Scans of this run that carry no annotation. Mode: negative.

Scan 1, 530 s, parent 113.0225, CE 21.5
68.9942		1.000

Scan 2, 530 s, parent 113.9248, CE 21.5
68.9942		0.664
69.9975		0.562
93.9304		0.020
97.9298		0.126
113.9248		1.000

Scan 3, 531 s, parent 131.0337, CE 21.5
69.0937		0.078
85.0643		0.129
87.0434		0.272
99.9243		0.403
113.9248		1.000
131.0333		0.144

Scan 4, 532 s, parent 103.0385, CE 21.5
57.0330		1.000
59.0486		0.235
100.9243		0.671
103.0386		0.422

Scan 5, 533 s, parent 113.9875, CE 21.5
60.9844		0.031
63.0269		0.038
68.9942		1.000
69.9976		0.823
97.9298		0.221
113.9874		0.222

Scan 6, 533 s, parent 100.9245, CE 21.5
70.8877		0.101
100.9245		1.000

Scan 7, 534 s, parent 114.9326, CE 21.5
59.9390		0.023
65.9248		0.025
68.9848		0.125
68.9889		0.569
68.9943		0.302
75.0649		0.022
95.9066		0.025
97.9297		0.059
99.9242		0.732
114.9326		1.000

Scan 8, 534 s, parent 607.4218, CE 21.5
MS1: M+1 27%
132.0544		0.854
221.9983		0.935
244.9359		1.000
484.6884		0.958

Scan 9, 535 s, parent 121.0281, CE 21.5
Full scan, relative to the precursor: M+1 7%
70.3137		0.018
70.6074		0.126
72.5634		0.018
117.6584		0.017
121.0281		1.000

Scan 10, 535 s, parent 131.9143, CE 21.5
89.0316		0.012
99.9243		0.110
100.9323		0.054
115.9193		1.000

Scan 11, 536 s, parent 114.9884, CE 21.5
68.9942		0.194
97.9297		0.068
99.9243		1.000

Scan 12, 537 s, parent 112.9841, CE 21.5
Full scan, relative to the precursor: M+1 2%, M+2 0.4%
68.9942		1.000
70.5745		0.011
112.9841		0.104

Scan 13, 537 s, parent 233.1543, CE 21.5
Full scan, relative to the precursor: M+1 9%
66.9732		0.015
83.0488		0.017
88.9411		0.019
188.9421		0.019
197.2451		0.015
200.9391		0.021
210.2036		0.015
233.1542		1.000

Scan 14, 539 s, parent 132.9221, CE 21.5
100.9320		0.068
115.9193		1.000
116.9194		0.039
132.9221		0.218

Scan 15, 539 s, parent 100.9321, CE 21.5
99.9243		0.369
100.9245		0.399
100.9321		1.000
100.9631		0.007

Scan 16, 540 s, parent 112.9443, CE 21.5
68.9942		1.000

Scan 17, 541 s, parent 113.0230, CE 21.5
68.9942		1.000

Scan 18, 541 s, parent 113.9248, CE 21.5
64.0453		0.014
68.9756		0.421
68.9942		0.579
69.9975		0.493
97.9301		0.075
113.9248		1.000

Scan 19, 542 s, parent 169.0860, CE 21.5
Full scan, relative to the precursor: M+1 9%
70.8814		0.413
71.0487		0.073
87.0450		0.062
125.0957		1.000
169.0857		0.487

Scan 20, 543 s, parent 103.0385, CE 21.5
57.0331		1.000
61.9952		0.165
100.9247		0.667
103.0383		0.283

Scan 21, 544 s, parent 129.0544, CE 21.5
70.0661		1.000
99.9245		0.210
101.0231		0.120
129.0538		0.087

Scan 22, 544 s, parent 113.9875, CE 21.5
61.0850		0.033
68.9942		1.000
69.9976		0.874
70.8861		0.066
70.8903		0.110
97.9298		0.146
113.9876		0.176

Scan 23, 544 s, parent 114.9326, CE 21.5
68.9941		0.266
95.0075		0.022
97.9298		0.085
99.9243		0.771
114.9327		1.000

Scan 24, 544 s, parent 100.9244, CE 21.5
99.9243		0.376
100.8983		0.008
100.9245		0.391
100.9321		1.000
101.0228		0.005

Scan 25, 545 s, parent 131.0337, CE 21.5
68.9867		1.000
68.9907		0.126
87.0434		0.165
98.9374		0.045
99.9243		0.237
113.9247		0.482
131.0342		0.041

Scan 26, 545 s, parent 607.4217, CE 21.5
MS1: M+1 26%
195.2329		0.814
210.7601		0.799
526.1295		0.971
528.8109		1.000

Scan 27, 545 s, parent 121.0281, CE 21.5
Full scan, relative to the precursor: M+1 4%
53.9366		0.016
60.9351		0.016
121.0281		1.000

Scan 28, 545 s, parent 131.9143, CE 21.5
69.8818		0.112
69.8862		0.046
99.9243		0.118
100.9320		0.052
115.9193		1.000

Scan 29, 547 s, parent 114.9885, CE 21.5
68.9943		0.209
70.8831		0.111
97.9297		0.101
99.9243		1.000
106.0726		0.023
114.9882		0.027

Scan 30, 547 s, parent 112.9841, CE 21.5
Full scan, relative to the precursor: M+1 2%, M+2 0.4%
68.9942		1.000
70.5748		0.010
112.9841		0.108

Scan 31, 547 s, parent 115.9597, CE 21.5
99.9243		1.000
100.9245		0.067
115.9598		0.072

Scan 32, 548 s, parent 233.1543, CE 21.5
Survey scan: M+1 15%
63.0628		0.013
71.1872		0.024
71.1940		0.053
71.1975		0.027
81.5380		0.015
99.5957		0.015
116.5146		0.015
167.9306		0.016
233.1543		1.000

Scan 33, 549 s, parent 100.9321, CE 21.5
60.8887		0.006
75.9819		0.007
79.0974		0.006
100.9321		1.000

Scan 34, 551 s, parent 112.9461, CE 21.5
59.0487		0.010
68.9942		1.000

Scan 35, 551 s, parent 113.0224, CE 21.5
68.9942		1.000

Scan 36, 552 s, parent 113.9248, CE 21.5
52.0371		0.019
68.9942		0.707
69.9976		0.536
97.9300		0.126
113.9248		1.000

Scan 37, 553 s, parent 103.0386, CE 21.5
57.0330		1.000
59.0487		0.224
82.8963		0.143
100.9244		0.648
103.0388		0.273

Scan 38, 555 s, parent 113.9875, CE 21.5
59.0485		0.051
68.9942		1.000
69.9975		0.922
70.8883		0.177
80.9406		0.034
97.9298		0.162
105.0043		0.026
108.8977		0.028
113.9875		0.184

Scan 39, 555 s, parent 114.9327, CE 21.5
54.0733		0.023
68.9941		0.293
73.9048		0.026
74.8914		0.025
97.9299		0.122
99.9242		0.742
102.0578		0.028
111.9794		0.025
114.9326		1.000

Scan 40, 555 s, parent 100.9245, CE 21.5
68.9855		0.016
83.9293		0.022
86.8725		0.020
100.9245		1.000

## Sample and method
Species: Solanum lycopersicum
Acquired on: Thermo Q Exactive Plus Orbitrap
Preparation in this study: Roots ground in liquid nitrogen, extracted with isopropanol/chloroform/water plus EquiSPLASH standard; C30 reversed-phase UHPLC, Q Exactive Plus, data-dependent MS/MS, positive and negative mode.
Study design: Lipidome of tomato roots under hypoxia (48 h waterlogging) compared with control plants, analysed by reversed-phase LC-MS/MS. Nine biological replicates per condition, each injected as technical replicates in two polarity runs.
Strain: Moneymaker
Material: roots
Extract: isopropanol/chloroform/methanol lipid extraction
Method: C30 reversed phase, negative mode
Treatment: hypoxia (48 h waterlogging)
Study: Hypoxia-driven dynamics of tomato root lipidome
